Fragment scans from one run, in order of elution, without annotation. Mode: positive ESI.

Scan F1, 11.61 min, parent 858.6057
- s > 30 %: 722.628
- m 5–30 %: 723.623 724.647 722.686 324.116 333.131 306.999 722.571 397.367 245.227 536.167 856.671 740.429 797.039 855.752 720.508 207.141 774.587 749.261 855.240 198.997 420.269

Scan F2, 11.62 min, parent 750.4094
- s > 30 %: 709.379 711.384
- m 5–30 %: 710.381 712.384 713.457 135.079
- w ≤ 5 %: 695.338 693.335 133.065 691.481 713.513 353.225 711.536 448.291 219.054 559.431 565.336 695.229 316.063 525.344 710.298 295.183

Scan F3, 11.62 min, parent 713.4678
- s > 30 %: 713.465
- m 5–30 %: 711.460 115.077 162.981 648.026 227.035 175.963 461.196 226.950 692.455 401.967 274.028 291.982 436.980 273.213 442.978 184.882 711.369 711.662 487.347
- w ≤ 5 %: 643.649 454.944

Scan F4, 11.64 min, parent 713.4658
- s > 30 %: 713.471
- m 5–30 %: 173.077 710.357 473.030 142.948 322.185 374.012 344.913
- w ≤ 5 %: 644.546 466.282 574.499 610.412 436.317 627.938 461.206 547.531 673.549 710.621 333.165 608.403 589.528 550.926

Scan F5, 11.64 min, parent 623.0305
- s > 30 %: 623.029 540.004
- m 5–30 %: 415.973 477.997 413.976 558.023 559.006 290.935 540.997 331.949 455.985 476.015 185.947 373.969 291.938 475.991 578.983 395.090 541.025 620.383 557.958 332.935

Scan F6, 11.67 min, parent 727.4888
- s > 30 %: 727.480
- m 5–30 %: 725.159 686.435 345.196 523.369 725.456 481.290 615.383 200.076 323.212 202.897 365.244 184.077 476.099 605.370 725.026 359.183 660.257 338.221 503.322 566.400 568.409

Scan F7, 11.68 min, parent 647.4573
- s > 30 %: 647.449 644.960 645.465
- m 5–30 %: 644.484 441.304 133.100 645.596 555.980 577.307 579.340 602.387 99.077 645.062 348.202 459.181 226.956 363.062 347.141 511.209 189.160 347.184 585.153

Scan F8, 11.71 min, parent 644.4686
- s > 30 %: 641.427 511.150 516.846 230.989 368.098 575.499 385.328 240.247 509.045 638.450 163.004 501.202 389.255 489.925 581.987 362.341 642.551 472.927
- m 5–30 %: 583.591 221.188 417.335 546.940

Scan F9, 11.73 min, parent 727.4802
- s > 30 %: 727.477
- m 5–30 %: 725.466 725.182 724.832
- w ≤ 5 %: 200.076 589.580 178.025 627.479 704.451 593.066 204.986 663.271 525.261 591.221 453.273 681.439 385.029 686.072 391.282 704.993 337.161 269.132

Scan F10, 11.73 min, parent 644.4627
- s > 30 %: 644.461
- m 5–30 %: 216.912 439.007 463.025 569.452 167.054 596.431 642.483 526.066 189.007 478.916 511.167 597.488

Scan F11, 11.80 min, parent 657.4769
- s > 30 %: 657.482
- m 5–30 %: 655.429 175.002 520.372 115.961 520.997 158.960 301.019 250.917 247.163 655.570 443.050 521.494 495.246 636.999 547.007
- w ≤ 5 %: 614.958 599.023 655.024 241.029 454.979 620.599

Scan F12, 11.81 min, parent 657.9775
- s > 30 %: 657.971
- m 5–30 %: 505.358 213.025 483.162 618.019 414.953 261.142 655.902 636.063 585.987 654.513 530.375 549.037
- w ≤ 5 %: 618.994 465.206 614.446

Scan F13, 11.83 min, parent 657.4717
- s > 30 %: 657.463
- m 5–30 %: 587.555 450.207 417.053 597.547 393.344 255.978 569.436 169.103 423.164 354.966 618.958 520.161 374.995 397.266 655.599 654.939
- w ≤ 5 %: 593.973 635.992 495.052

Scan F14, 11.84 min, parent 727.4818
- s > 30 %: 727.478
- w ≤ 5 %: 725.495 725.157 685.422 302.985 659.033 725.840 593.805 333.138 660.951 725.450 603.908 186.983 686.411 426.382 254.976 629.531 109.063 447.291 641.357 386.975 578.034

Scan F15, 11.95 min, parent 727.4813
- s > 30 %: 727.478
- w ≤ 5 %: 725.167 725.508 725.477 724.816 686.435 399.065 583.466 545.378 571.795 386.975 335.151 644.995 140.066 724.861 641.311 707.518 397.173 580.347 423.101 642.391 683.606

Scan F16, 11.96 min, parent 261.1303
- s > 30 %: 261.133
- m 5–30 %: 130.063 145.098 117.964 180.150 233.895 134.969 123.042 220.088

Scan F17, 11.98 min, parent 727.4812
- s > 30 %: 727.481
- w ≤ 5 %: 725.488 685.391 685.438 686.429 724.216 226.948 185.136 158.962 525.031 141.977 724.860 725.692 236.105 682.780 725.837 395.139 550.976 645.361 175.036 696.005 725.164

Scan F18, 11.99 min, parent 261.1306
- s > 30 %: 261.131
- m 5–30 %: 175.115 187.994 220.874 168.074 259.182 186.021 199.116 221.991

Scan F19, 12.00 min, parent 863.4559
- s > 30 %: 727.487 728.483
- m 5–30 %: 729.481 309.135 550.753 100.074 793.487 726.294 201.085 204.135 205.082 365.008 593.890 795.557 203.125 670.903 797.017 819.000 176.060 743.009
- w ≤ 5 %: 729.570 692.385

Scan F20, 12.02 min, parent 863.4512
- s > 30 %: 727.486 728.486 729.495
- m 5–30 %: 130.968 757.407 727.380 162.997 561.293 382.993 226.958 859.433 230.979 158.960 230.120 797.427 259.016 727.774 725.479 469.190 799.608 445.925 504.007

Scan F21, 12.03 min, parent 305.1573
- s > 30 %: 305.154
- m 5–30 %: 259.130 192.103 303.174 224.032 208.077
- w ≤ 5 %: 303.302

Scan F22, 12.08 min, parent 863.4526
- s > 30 %: 727.478 728.481
- m 5–30 %: 729.491 705.475 214.131 861.629 728.427 460.000 728.680 314.949 158.967 526.286 727.348 796.242 506.847 214.053 859.378 748.314 795.594 509.980 731.265 765.029

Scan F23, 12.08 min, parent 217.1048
- s > 30 %: 217.103
- m 5–30 %: 160.117 117.977 187.122 177.108 158.076 161.085 188.007
- w ≤ 5 %: 175.103

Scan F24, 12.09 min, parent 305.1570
- s > 30 %: 305.159
- w ≤ 5 %: 244.145 209.025 161.014 224.074

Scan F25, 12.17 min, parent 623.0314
- s > 30 %: 540.007 623.029 477.989 558.017
- m 5–30 %: 475.993 393.970 413.975 455.990 478.992 351.963 415.977 331.956 353.955 541.005 289.941 309.953 269.938 352.947 539.943 457.990 414.960 329.958

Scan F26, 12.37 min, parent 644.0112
- s > 30 %: 644.008
- m 5–30 %: 222.860 420.021 189.873 180.142 230.853 246.844 199.087 219.100 390.243 528.799 623.249 320.882 137.921 478.753 528.706 517.968 539.924 444.664 312.802 395.777 174.002

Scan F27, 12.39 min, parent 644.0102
- s > 30 %: 644.009
- m 5–30 %: 259.811 302.830 322.794 353.951 472.658 478.159 615.312 435.686 220.935 418.988 447.873 540.028 222.900 508.666 356.787 216.126 142.993 372.890 243.915 252.852 255.858

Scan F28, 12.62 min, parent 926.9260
- s > 30 %: 246.864 264.869
- m 5–30 %: 260.896 721.963 295.917 278.896 306.903 477.994 275.877 739.963 623.027 282.882 278.841 261.891 277.904 202.877 400.854 814.551 895.977 738.966 290.929 344.844

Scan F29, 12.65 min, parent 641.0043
- s > 30 %: 602.026
- m 5–30 %: 622.017 505.608 248.907 224.927 381.799 244.033 519.213 148.038 418.734 640.997 188.913 495.911 230.894 214.917 312.820 246.907 250.931 316.802 202.896 380.981 572.091

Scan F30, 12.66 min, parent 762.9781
- s > 30 %: 677.964 721.949 695.967 602.026
- m 5–30 %: 540.007 739.965 705.978 679.968 230.889 720.958 678.970 603.036 693.981 502.015 675.964 475.997 564.019 694.629 425.889 519.008 694.910 167.997

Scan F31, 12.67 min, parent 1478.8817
- s > 30 %: 721.958 739.964 857.852 851.911
- m 5–30 %: 719.950 859.857 622.034 705.970 876.888 875.872 706.011 376.820 836.878 314.889 262.908 762.954 785.552 739.894 677.940 722.860 1142.832 628.900

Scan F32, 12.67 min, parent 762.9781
- s > 30 %: 677.964 721.951 602.022 695.972
- m 5–30 %: 540.001 477.985 722.966 678.952 696.987 739.978 693.955 701.960 230.887 705.986 675.925 518.005 675.958 342.876 242.948 538.010 360.967 438.986

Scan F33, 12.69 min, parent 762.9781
- s > 30 %: 677.963 721.944 695.973 602.024
- m 5–30 %: 739.954 540.002 675.961 722.960 678.960 353.957 657.961 602.930 740.969 622.034 679.967 268.959 361.306 670.648 705.984 376.003 617.963 223.052

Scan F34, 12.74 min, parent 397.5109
- s > 30 %: 115.959 133.968 373.962 328.982
- m 5–30 %: 113.963 308.970 347.989 348.986 349.978 267.965 229.923 327.001 289.828 256.738 133.947 307.972 277.969 151.979 318.971 351.965 331.015 291.872

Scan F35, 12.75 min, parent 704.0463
- s > 30 %: 644.016
- m 5–30 %: 500.021 448.773 685.979 329.741 248.887 318.835 582.014 456.039 636.492 655.817 513.611 622.039 645.002 390.700 568.896 564.672 602.010 646.008 650.590 563.702 644.961

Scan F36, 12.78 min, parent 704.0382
- s > 30 %: 644.001
- m 5–30 %: 645.019 390.716 602.016 622.034 170.926 229.021 346.800 685.945 534.716 552.634 624.061 361.757 567.310 591.972 644.104 404.799 479.876 522.709 378.863 639.944 445.718

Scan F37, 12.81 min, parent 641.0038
- s > 30 %: 602.019 640.994 603.013
- m 5–30 %: 288.801 589.352 622.020 460.430 617.969 331.948 378.858 279.920 308.983 419.261 386.891 480.719 372.024 511.698 210.873 562.739 631.024 348.830 560.932

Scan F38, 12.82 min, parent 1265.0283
- s > 30 %: 644.015
- m 5–30 %: 667.950 739.958 647.794 623.034 907.676 430.711 645.050 585.128 904.544 370.403 475.153 622.031 762.084 1047.415 931.348 437.757 898.121 247.866 621.989 1101.291 830.773

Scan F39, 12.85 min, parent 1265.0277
- s > 30 %: 644.012
- m 5–30 %: 645.026 622.029 752.708 870.868 624.050 644.095 605.325 1092.236 324.904
- w ≤ 5 %: 706.252 666.596 259.894 579.742 799.912 1070.452 648.800 435.804 771.513 1240.274 644.143 958.073

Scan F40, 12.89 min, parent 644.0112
- s > 30 %: 644.008 602.018
- m 5–30 %: 619.980 477.991 582.016 300.992 402.778 468.679 301.130 479.986 289.944 444.121 490.931 518.006 569.639 639.988 342.919 601.960 407.879 617.990 558.656 641.985

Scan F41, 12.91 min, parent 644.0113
- s > 30 %: 644.018 602.021
- m 5–30 %: 603.036 211.833 446.710 542.018 558.021 258.822 415.422 294.880 320.715 288.014 519.964 639.998 425.871 454.031 541.596 549.810 583.026 622.020 475.996 618.004

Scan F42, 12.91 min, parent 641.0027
- s > 30 %: 602.018 641.005 603.020
- m 5–30 %: 562.024 455.988 572.759 415.760 556.299 266.988 551.681 188.921 505.761 504.693 340.820 506.137 349.966 431.769 539.996 582.030 496.998 568.943 383.989

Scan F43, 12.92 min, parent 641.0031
- s > 30 %: 602.022
- m 5–30 %: 446.427 455.975 321.987 518.011 340.001 260.896 232.923 602.095 446.759 582.675 622.004 603.051 393.961 604.058 538.608 540.002 602.967 604.015 505.750 582.018 572.754

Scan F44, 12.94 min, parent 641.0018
- s > 30 %: 602.023
- m 5–30 %: 602.070 470.285 474.005 603.034 414.104 517.998 539.996 574.679 494.331 623.028 582.037 300.914 448.721 475.142 592.537 348.861 356.852 502.689 617.980 489.699 636.744

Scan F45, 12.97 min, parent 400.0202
- s > 30 %: 115.959 133.970
- m 5–30 %: 254.928 395.963 298.965 393.970 316.982 353.951 373.963 131.972 355.961 246.917 345.999 157.969 191.960 233.904 99.998 164.971 311.962 256.949 297.936 297.964

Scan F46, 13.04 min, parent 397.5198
- s > 30 %: 115.960 133.971
- m 5–30 %: 277.971 393.966 332.935 98.976 191.960 333.972 311.923 185.956 110.987 135.943 316.989 256.887 115.935 129.941 333.937 315.962 270.000 296.347 187.950 113.964

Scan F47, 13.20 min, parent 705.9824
- s > 30 %: 644.001
- m 5–30 %: 604.035 582.005 645.013 360.988 602.037 657.972 455.976 548.563 535.847 644.968 168.210 408.806 696.961 660.991 482.711 643.938 564.659 464.540 660.035 603.023 685.977

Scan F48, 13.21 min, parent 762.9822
- s > 30 %: 677.969 695.981 602.024 721.946
- m 5–30 %: 739.966 678.962 622.032 693.964 719.974 540.012 722.959 696.965 307.990 437.967 675.987 676.985 740.954 565.051 477.997 603.073 458.041 225.998

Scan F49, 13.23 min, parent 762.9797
- s > 30 %: 677.959 695.972 602.014
- m 5–30 %: 678.972 721.932 622.034 739.933 540.006 322.869 520.012 540.977 637.950 739.975 443.891 655.954 332.927 675.978 436.047 622.091 361.890 677.850 723.118

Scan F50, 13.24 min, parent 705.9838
- s > 30 %: 644.016 602.033 705.990
- m 5–30 %: 645.015 123.939 622.012 456.906 421.786 562.608 502.914 639.975 622.060 475.147 622.999 704.018 688.030 583.021 588.695 579.950 520.016 577.960 619.580

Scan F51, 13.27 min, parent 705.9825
- s > 30 %: 644.001 705.979 602.015
- m 5–30 %: 685.985 645.006 704.022 580.962 699.981 582.018 603.042 220.925 637.896 394.982 538.008 599.975 647.662 311.942 442.969 420.078 555.965 690.493 692.006

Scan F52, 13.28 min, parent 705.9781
- s > 30 %: 644.007 705.982 602.025
- m 5–30 %: 665.988 685.977 214.918 645.003 638.986 310.838 622.035 660.978 661.980 495.937 659.956 498.941 603.032 665.022 582.009 647.023 342.727 321.206 473.793

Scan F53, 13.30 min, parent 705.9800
- s > 30 %: 705.974 644.004
- m 5–30 %: 602.032 359.380 394.967 492.678 611.976 622.016 703.975 518.002 337.110 541.999 644.189 330.881 639.970 621.956 644.314 440.023
- w ≤ 5 %: 640.472

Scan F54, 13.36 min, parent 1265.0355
- s > 30 %: 644.015
- m 5–30 %: 645.019 544.287 623.040 260.835 622.032 923.666 639.643 923.352
- w ≤ 5 %: 446.773 644.961 549.788 1131.005 880.846 645.511 553.596

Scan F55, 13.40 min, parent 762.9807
- s > 30 %: 677.967 721.945 602.017
- m 5–30 %: 695.988 702.970 705.980 477.994 722.957 678.976 739.964 603.511 723.969 403.905 690.722 520.061 564.914 140.057 637.946 679.975 633.961 658.969 546.802

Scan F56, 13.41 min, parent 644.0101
- s > 30 %: 644.016 602.025
- m 5–30 %: 619.954 308.993 466.845 620.970 582.017 254.927 600.965 289.925 445.714 539.655 541.027 457.711 518.012 125.994 541.954 498.741 175.057 492.746 373.968 562.006

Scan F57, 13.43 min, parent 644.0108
- s > 30 %: 644.012
- m 5–30 %: 602.013 582.018 603.011 477.802 332.930 255.220 540.003 597.990 619.966 432.968 564.018 503.747 455.987 602.178 537.994 637.986 603.103 542.005 622.025 604.037 517.996

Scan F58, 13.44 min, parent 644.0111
- s > 30 %: 602.026 644.011
- m 5–30 %: 582.006 371.973 435.982 310.025 541.986 641.000 478.977 499.996 639.996 522.032 603.020 456.001 641.996 227.934 600.933 517.994 537.960 563.015 617.943 607.553

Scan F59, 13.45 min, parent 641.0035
- s > 30 %: 602.026
- m 5–30 %: 582.016 545.278 602.914 539.003 354.953 540.012 374.965 637.352 603.010 443.679 231.828 474.702 521.963 637.967 192.844 558.000 638.005 415.224 619.967 602.323 490.141

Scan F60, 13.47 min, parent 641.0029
- s > 30 %: 602.024
- m 5–30 %: 641.004 507.721 603.020 452.751 458.759 313.206 530.519 631.009 288.920 532.761 327.085 432.981 518.017 530.713 582.009 562.006 602.107
- w ≤ 5 %: 542.029 558.017 495.278 540.008

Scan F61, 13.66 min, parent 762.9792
- s > 30 %: 677.960 721.965 602.026
- m 5–30 %: 541.016 695.989 723.962 678.994 425.491 604.095 573.726 326.975 545.031 140.065 622.025 343.015 695.659 722.969 713.952 695.862 742.964 503.061 707.920

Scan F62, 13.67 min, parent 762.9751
- s > 30 %: 677.967 602.031 721.958
- m 5–30 %: 695.995 96.080 705.973 582.025 487.887 622.039 502.058 142.045 393.974 676.975 722.964 540.013 739.952 722.116 140.068 205.058 564.031 740.958 375.963

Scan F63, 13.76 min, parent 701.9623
- s > 30 %: 644.010 602.021
- m 5–30 %: 398.913 622.108 533.725 354.033 493.140 433.823 388.794 320.979 568.721 473.961 645.016 437.122 646.027 453.967 622.030 623.040 485.176 601.965 498.793
- w ≤ 5 %: 603.034

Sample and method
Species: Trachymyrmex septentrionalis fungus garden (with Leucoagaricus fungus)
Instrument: maXis
Health: healthy
Latitude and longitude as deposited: 33.08 N, 81.77 W
Setting: Georgia (colony collection site)
Extract: dichloromethane-methanol 2:1
Method: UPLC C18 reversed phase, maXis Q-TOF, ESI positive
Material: fungus garden
Title: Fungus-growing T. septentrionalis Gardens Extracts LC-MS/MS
